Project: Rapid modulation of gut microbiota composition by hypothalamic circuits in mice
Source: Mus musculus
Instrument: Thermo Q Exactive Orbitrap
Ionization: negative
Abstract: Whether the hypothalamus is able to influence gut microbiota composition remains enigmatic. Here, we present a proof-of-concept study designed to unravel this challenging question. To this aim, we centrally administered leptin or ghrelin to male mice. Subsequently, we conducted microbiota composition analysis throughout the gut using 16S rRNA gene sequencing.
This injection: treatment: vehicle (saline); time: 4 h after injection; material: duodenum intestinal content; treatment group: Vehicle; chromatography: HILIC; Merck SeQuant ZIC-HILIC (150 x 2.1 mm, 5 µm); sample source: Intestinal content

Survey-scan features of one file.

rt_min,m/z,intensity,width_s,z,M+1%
0.13,134.896,7.7e5,12,-,-
0.24,121.953,2.8e4,30,-,-
0.24,165.057,2.0e4,30,-,-
0.29,189.078,4.3e4,36,-,-
0.29,113.026,2.9e4,13,-,-
0.29,169.063,2.0e4,36,-,-
0.35,90.982,1.4e5,43,-,-
0.35,419.011,2.5e4,26,-,-
0.35,187.109,2.4e4,36,-,-
0.35,266.151,2.3e4,23,-,-
0.46,114.993,4.2e4,36,-,-
0.46,143.036,2.1e4,33,-,-
0.51,132.869,9.3e5,36,-,-
0.51,90.981,1.5e5,13,-,-
0.51,182.924,6.9e4,36,-,-
0.51,104.955,5.8e4,43,-,-
0.51,118.932,4.1e4,43,-,-
0.51,255.088,3.2e4,26,-,-
0.51,289.068,2.3e4,39,-,-
0.51,121.042,1.9e4,23,-,-
0.51,180.034,1.7e4,13,-,-
0.57,182.983,3.9e5,26,-,-
0.57,183.005,1.4e5,33,-,-
0.57,130.959,1.3e5,42,-,-
0.57,183.058,5.5e4,29,-,-
0.57,331.919,3.9e4,26,-,-
0.57,197.044,3.5e4,33,-,-
0.57,145.016,2.8e4,29,-,-
0.57,191.021,2.5e4,29,-,-
0.57,149.991,2.4e4,16,-,-
0.57,157.873,2.1e4,26,-,-
0.57,173.094,2.0e4,26,-,-
0.57,190.027,1.8e4,23,-,-
0.57,86.997,1.7e4,26,-,-
0.62,140.987,6.9e4,36,-,-
0.62,132.956,5.2e4,39,-,-
0.62,168.982,5.1e4,39,-,-
0.62,159.079,2.8e4,20,-,-
0.62,213.000,2.7e4,23,-,-
0.62,229.938,2.4e4,29,-,-
0.62,201.078,2.2e4,36,-,-
0.62,128.995,2.1e4,29,-,-
0.62,224.042,1.7e4,29,-,-
0.68,93.010,1.0e5,16,-,-
0.68,68.014,2.6e4,23,-,-
0.68,73.030,2.2e4,20,-,-
0.73,182.998,2.8e5,16,-,-
0.73,183.001,1.2e5,16,-,-
0.73,140.011,5.9e4,36,-,-
0.78,333.171,2.6e5,10,-,-
0.78,351.182,2.3e5,10,-,-
0.78,134.051,1.6e4,29,-,-
0.84,293.179,5.6e5,16,-,-
0.84,309.174,5.5e5,13,-,-
0.84,91.012,5.5e4,66,-,-
0.89,467.299,9.1e5,10,-,-
0.89,565.285,2.4e5,13,-,-
0.89,353.200,1.8e5,16,-,-
0.89,361.202,1.7e5,13,-,-
0.89,349.239,7.6e4,20,-,-
0.95,375.185,6.9e5,20,-,-
0.95,377.198,6.3e5,13,1,20
0.95,299.259,6.2e5,13,-,-
0.95,375.276,4.6e5,17,-,-
0.95,363.182,3.3e5,20,-,-
0.95,435.276,2.4e5,27,-,-
0.95,391.263,2.3e5,17,-,-
0.95,365.198,2.3e5,17,-,-
0.95,327.291,2.2e5,17,-,-
0.95,299.223,1.8e5,17,-,-
0.95,379.213,1.8e5,13,-,-
0.95,255.233,1.7e5,40,-,-
0.95,293.049,1.1e5,17,-,-
0.95,328.257,8.5e4,13,-,-
1.01,172.099,7.9e5,17,-,-
1.01,405.265,3.1e5,17,-,-
1.01,187.099,2.7e5,20,-,-
1.01,66.010,2.4e5,13,-,-
1.01,79.957,1.1e5,17,-,-
1.01,158.992,8.9e4,20,-,-
1.06,135.972,5.9e5,13,-,-
1.06,377.161,4.2e5,13,-,-
1.06,323.128,3.7e5,10,-,-
1.06,96.010,3.0e5,13,-,-
1.06,391.178,2.3e5,23,-,-
1.06,79.955,4.4e4,20,-,-
1.12,278.107,3.5e5,13,-,-
1.12,169.088,4.8e4,13,-,-
1.17,185.083,7.9e5,13,-,-
1.17,121.031,7.8e5,10,-,-
1.17,138.021,7.6e5,20,-,-
1.17,393.192,6.7e5,23,-,-
1.17,257.176,4.4e5,10,-,-
1.17,121.006,3.0e5,13,-,-
1.17,395.208,2.4e5,13,-,-
1.17,132.050,2.0e5,20,-,-
1.17,137.001,1.3e5,10,-,-
1.17,126.021,9.2e4,13,-,-
1.17,69.009,5.7e4,13,-,-
1.23,221.013,6.7e5,16,-,-
1.23,141.925,5.9e5,13,-,-
1.23,253.181,5.8e5,13,-,-
1.23,233.155,5.5e5,16,-,-
1.23,281.099,4.7e5,17,-,-
1.23,267.160,4.2e5,17,1,19
1.23,134.896,3.3e5,29,-,-
1.23,255.160,2.8e5,13,-,-
1.23,223.171,2.5e5,13,-,-
1.23,118.017,1.6e5,20,-,-
1.23,253.145,1.5e5,20,-,-
1.23,109.042,1.1e5,13,-,-
1.23,136.893,9.7e4,20,-,-
1.23,107.995,4.3e4,13,-,-
1.28,227.129,7.8e5,20,-,-
1.28,271.228,3.3e5,13,-,-
1.28,191.011,2.0e5,26,-,-
1.28,140.987,1.9e5,13,-,-
1.28,63.993,1.2e5,13,-,-
1.28,110.977,1.0e5,13,-,-
1.34,145.052,8.1e5,10,-,-
1.34,137.026,6.7e5,16,-,-
1.34,201.114,6.5e5,13,-,-
1.34,493.316,4.7e5,16,-,-
1.34,134.001,4.3e5,16,-,-
1.34,182.996,4.3e5,19,-,-
1.34,367.213,4.2e5,13,-,-
1.34,101.026,4.2e5,10,-,-
1.34,239.129,4.0e5,13,-,-
1.34,199.098,3.9e5,13,-,-
1.34,387.239,3.9e5,13,-,-
1.34,185.119,3.7e5,16,-,-
1.34,235.065,3.5e5,23,-,-
1.34,369.229,3.1e5,13,-,-
1.34,143.036,2.8e5,23,-,-
1.34,211.098,1.9e5,13,-,-
1.34,495.333,1.8e5,13,-,-
1.34,383.208,1.3e5,26,-,-
1.34,269.139,1.3e5,13,-,-
1.34,353.234,1.1e5,13,-,-
1.34,168.982,6.7e4,10,-,-
1.34,343.286,6.3e4,16,-,-
1.34,110.026,5.3e4,23,-,-
1.39,389.255,9.0e5,10,-,-
1.39,283.155,8.3e5,10,-,-
1.39,133.016,7.9e5,10,-,-
1.39,144.925,6.7e5,10,-,-
1.39,349.202,3.8e5,10,-,-
1.39,71.014,3.1e5,16,-,-
1.39,100.935,2.9e5,36,-,-
1.39,94.005,2.7e5,23,-,-
1.39,501.322,2.6e5,13,-,-
1.39,333.171,2.3e5,13,-,-
1.39,163.041,1.9e5,23,-,-
1.39,365.198,1.6e5,10,-,-
1.39,347.186,1.6e5,26,-,-
1.45,132.869,9.4e5,13,-,-
1.45,195.034,4.1e5,10,-,-
1.45,156.068,2.2e5,16,-,-
1.45,165.032,1.7e5,13,-,-
1.45,301.166,1.6e5,19,-,-
1.45,397.224,1.0e5,29,-,-
1.45,161.047,8.8e4,42,-,-
1.45,140.037,6.4e4,36,-,-
1.50,176.040,7.9e5,9,-,-
1.50,467.300,7.3e5,16,-,-
1.50,296.982,7.3e5,9,-,-
1.50,96.961,6.8e5,13,-,-
1.50,375.185,6.7e5,13,-,-
1.50,183.006,5.1e5,13,-,-
1.50,159.067,4.1e5,26,-,-
1.50,403.235,4.0e5,13,-,-
1.50,144.068,4.0e5,13,-,-
1.50,79.957,3.7e5,16,-,-
1.50,87.009,3.4e5,9,-,-
1.50,151.041,3.3e5,26,-,-
1.50,142.052,3.2e5,16,-,-
1.50,171.079,2.7e5,9,-,-
1.50,243.124,1.9e5,16,-,-
1.50,299.150,1.8e5,29,-,-
1.50,391.179,1.7e5,9,-,-
1.50,162.984,1.7e5,29,-,-
1.50,223.065,1.3e5,13,-,-
1.50,145.063,1.1e5,22,-,-
1.55,374.201,5.1e5,29,-,-
1.55,368.155,3.6e5,13,-,-
1.55,344.154,2.8e5,10,-,-
1.55,116.908,2.7e5,22,-,-
1.55,118.905,2.4e5,16,-,-
1.55,121.030,1.9e5,22,-,-
1.55,79.955,1.9e5,19,-,-
1.55,173.046,1.8e5,10,-,-
1.60,358.169,8.2e5,10,-,-
1.60,89.003,5.7e5,16,-,-
1.60,87.010,2.5e5,23,-,-
1.60,239.027,2.1e5,20,-,-
1.60,391.270,1.8e5,13,-,-
1.60,144.993,1.2e5,46,-,-
1.60,205.046,1.1e5,16,-,-
1.60,82.947,7.1e4,46,-,-
1.66,401.219,9.0e5,23,-,-
1.66,188.951,5.8e5,19,-,-
1.66,353.034,3.2e5,13,-,-
1.71,426.196,7.8e5,10,-,-
1.71,385.187,5.8e5,13,-,-
1.71,261.007,5.5e5,13,-,-
1.71,181.063,4.0e5,10,-,-
1.71,388.180,3.7e5,10,-,-
1.71,137.037,3.1e5,19,-,-
1.71,197.058,2.8e5,13,-,-
1.71,290.107,1.5e5,33,-,-
1.71,411.203,1.4e5,16,-,-
1.71,303.083,1.1e5,33,-,-
1.77,188.094,8.8e5,16,-,-
1.77,133.052,5.8e5,23,-,-
1.77,134.866,4.1e5,13,-,-
1.77,279.000,3.3e5,23,-,-
1.77,85.030,2.6e5,16,-,-
1.77,379.213,2.6e5,23,-,-
1.77,136.864,2.4e5,52,-,-
1.77,415.199,1.6e5,23,-,-
1.77,465.322,1.5e5,13,-,-
1.77,174.078,1.2e5,16,-,-
1.77,84.991,7.6e4,98,-,-
1.82,159.031,4.5e5,13,-,-
1.82,275.035,4.2e5,16,-,-
1.82,275.023,3.5e5,13,-,-
1.82,276.091,8.0e4,16,-,-
1.88,629.335,7.3e5,13,-,-
1.88,527.267,6.2e5,13,-,-
1.88,91.030,5.1e5,33,-,-
1.88,277.059,5.1e5,13,-,-
1.88,372.149,3.8e5,13,-,-
1.88,529.283,3.3e5,13,-,-
1.88,413.218,3.2e5,16,-,-
1.88,354.138,1.2e5,13,-,-
1.88,476.231,1.1e5,13,-,-
1.88,88.988,9.5e4,26,-,-
1.93,317.034,8.4e5,13,-,-
1.93,360.149,7.9e5,13,-,-
1.93,545.278,7.3e5,10,-,-
1.93,416.211,6.0e5,13,-,-
1.93,180.880,4.9e5,13,-,-
1.93,418.227,4.9e5,16,1,26
1.93,251.059,4.3e5,13,-,-
1.93,390.159,3.4e5,16,-,-
1.93,362.164,3.2e5,13,-,-
1.93,259.022,3.0e5,20,-,-
1.93,494.257,3.0e5,16,-,-
1.93,543.262,2.4e5,10,-,-
1.93,73.028,2.3e5,13,-,-
1.93,392.157,2.3e5,20,-,-
1.93,392.211,1.5e5,20,-,-
1.93,160.843,9.6e4,20,-,-
1.93,162.840,9.3e4,13,-,-
1.98,182.982,2.8e5,134,-,-
1.98,412.180,2.4e5,13,-,-
1.98,140.011,8.1e4,75,-,-
1.98,110.001,7.0e4,118,-,-
2.04,231.992,7.3e5,13,-,-
2.04,291.036,6.1e5,13,-,-
2.04,241.023,4.5e5,20,-,-
2.04,143.036,2.0e5,26,-,-
2.09,290.052,6.5e5,10,-,-
2.09,245.013,4.9e5,30,-,-
2.09,478.317,4.0e5,13,-,-
2.09,157.015,4.0e5,10,-,-
2.09,427.198,3.5e5,13,-,-
2.09,60.254,3.2e5,13,-,-
2.09,378.050,3.2e5,10,-,-
2.09,383.171,2.3e5,20,-,-
2.09,474.216,2.1e5,10,-,-
2.09,525.252,2.1e5,13,-,-
2.09,368.937,2.1e5,13,-,-
2.09,155.875,2.0e5,26,-,-
2.09,258.025,1.9e5,13,-,-
2.09,366.940,1.7e5,13,-,-
2.09,157.873,1.6e5,17,-,-
2.09,183.005,1.4e5,56,-,-
2.09,378.159,1.3e5,16,-,-
2.09,361.152,8.7e4,20,-,-
2.09,114.991,7.8e4,39,-,-
2.09,125.037,7.4e4,20,-,-
2.09,73.971,7.0e4,85,-,-
2.15,68.996,9.1e5,23,-,-
2.15,442.231,7.2e5,16,1,21
2.15,631.350,6.3e5,17,1,32
2.15,182.981,2.8e5,62,-,-
2.15,460.200,1.5e5,26,-,-
2.15,152.000,6.0e4,30,-,-
2.15,90.998,5.0e4,20,-,-
2.20,272.125,7.9e5,10,-,-
2.20,464.302,3.7e5,13,-,-
2.20,841.506,3.3e5,13,1,48
2.20,431.193,1.0e5,26,-,-
2.20,445.245,5.7e4,33,-,-
2.26,349.003,7.4e5,17,-,-
2.26,181.052,6.0e5,10,-,-
2.26,203.998,2.9e5,10,-,-
2.26,174.060,2.5e5,13,-,-
2.26,515.305,1.8e5,26,-,-
2.26,397.246,1.5e5,13,-,-
2.26,165.042,1.5e5,52,-,-
2.26,291.000,1.5e5,13,-,-
2.26,90.981,1.4e5,95,-,-
2.26,121.031,4.9e4,26,-,-
2.31,376.144,5.3e5,17,1,18
2.31,376.180,4.8e5,23,1,19
2.31,330.167,4.5e5,13,-,-
2.31,202.073,4.1e5,10,-,-
2.31,169.052,3.6e5,62,-,-
2.31,229.120,3.5e5,16,-,-
2.31,383.230,3.5e5,13,-,-
2.31,439.107,3.4e5,13,-,-
2.31,366.144,3.1e5,10,-,-
2.31,379.086,2.7e5,16,-,-
2.31,381.229,1.7e5,13,-,-
2.31,845.537,1.3e5,13,-,-
2.31,260.024,1.0e5,13,-,-
2.31,328.188,9.8e4,13,-,-
2.31,140.037,6.7e4,69,-,-
2.31,118.052,6.1e4,69,-,-
2.31,286.041,5.7e4,46,-,-
2.37,146.047,9.4e5,13,-,-
2.37,388.180,8.2e5,16,1,18
2.37,132.869,7.0e5,59,-,-
2.37,289.020,4.9e5,13,-,-
2.37,347.135,4.0e5,13,-,-
2.37,390.196,3.8e5,20,-,-
2.37,178.000,3.7e5,23,-,-
2.37,374.128,3.3e5,13,-,-
2.37,356.154,3.0e5,20,1,18
2.37,225.986,2.9e5,13,-,-
2.37,321.046,2.5e5,23,-,-
2.37,351.018,2.3e5,13,-,-
2.37,262.057,2.1e5,20,-,-
2.37,275.035,2.0e5,20,-,-
2.37,432.232,1.6e5,26,-,-
2.37,450.198,1.5e5,20,-,-
2.37,114.998,1.5e5,13,-,-
2.37,191.021,1.2e5,59,-,-
2.37,443.251,1.1e5,10,-,-
2.37,160.898,1.1e5,20,-,-
2.37,364.086,8.2e4,20,-,-
2.37,200.021,7.4e4,16,-,-
2.37,106.006,6.8e4,26,-,-
2.37,453.286,4.1e4,20,-,-
2.42,793.505,5.5e5,16,1,62
2.42,439.070,4.8e5,20,-,-
2.42,299.000,4.6e5,13,-,-
2.42,503.213,4.6e5,10,-,-
2.42,134.866,4.3e5,56,-,-
2.42,142.052,3.4e5,23,-,-
2.42,72.017,3.2e5,13,-,-
2.42,242.947,3.1e5,16,-,-
2.42,795.519,2.9e5,20,1,46
2.42,815.488,2.3e5,13,-,-
2.42,214.930,2.1e5,13,-,-
2.42,244.944,2.1e5,26,-,-
2.42,541.339,2.0e5,20,-,-
2.42,136.864,1.9e5,59,-,-
2.42,495.223,1.6e5,16,-,-
2.42,791.489,1.3e5,13,-,-
2.42,348.076,1.2e5,16,-,-
2.42,372.149,6.1e4,26,-,-
2.42,122.001,4.7e4,43,-,-
2.48,445.208,7.7e5,16,-,-
2.48,115.001,4.9e5,20,-,-
2.48,357.178,3.6e5,13,-,-
2.48,82.972,3.3e5,75,-,-
2.48,125.000,6.9e4,46,-,-
2.48,120.903,6.3e4,33,-,-
2.53,381.136,4.6e5,10,-,-
2.53,840.448,2.8e5,16,-,-
2.53,203.021,2.2e5,13,-,-
2.53,114.021,9.4e4,49,-,-
2.53,159.067,8.1e4,39,-,-
2.53,237.026,7.9e4,56,-,-
2.53,114.991,6.6e4,49,-,-
2.59,133.052,9.3e5,16,-,-
2.59,273.038,7.5e5,10,-,-
2.59,401.204,7.3e5,13,-,-
2.59,431.229,7.0e5,26,-,-
2.59,334.133,5.7e5,20,-,-
2.59,540.336,5.0e5,20,-,-
2.59,368.118,4.6e5,13,-,-
2.59,767.492,4.6e5,13,1,55
2.59,152.979,4.1e5,20,-,-
2.59,545.278,4.0e5,16,-,-
2.59,83.026,3.9e5,62,-,-
2.59,839.513,3.7e5,13,1,50
2.59,306.138,3.4e5,13,-,-
2.59,231.932,3.0e5,46,-,-
2.59,427.197,2.9e5,13,-,-
2.59,492.243,2.9e5,10,-,-
2.59,385.187,2.7e5,13,-,-
2.59,867.542,2.6e5,13,-,-
2.59,304.123,2.5e5,10,-,-
2.59,259.022,2.5e5,16,-,-
2.59,144.925,2.3e5,26,-,-
2.59,348.149,2.2e5,13,-,-
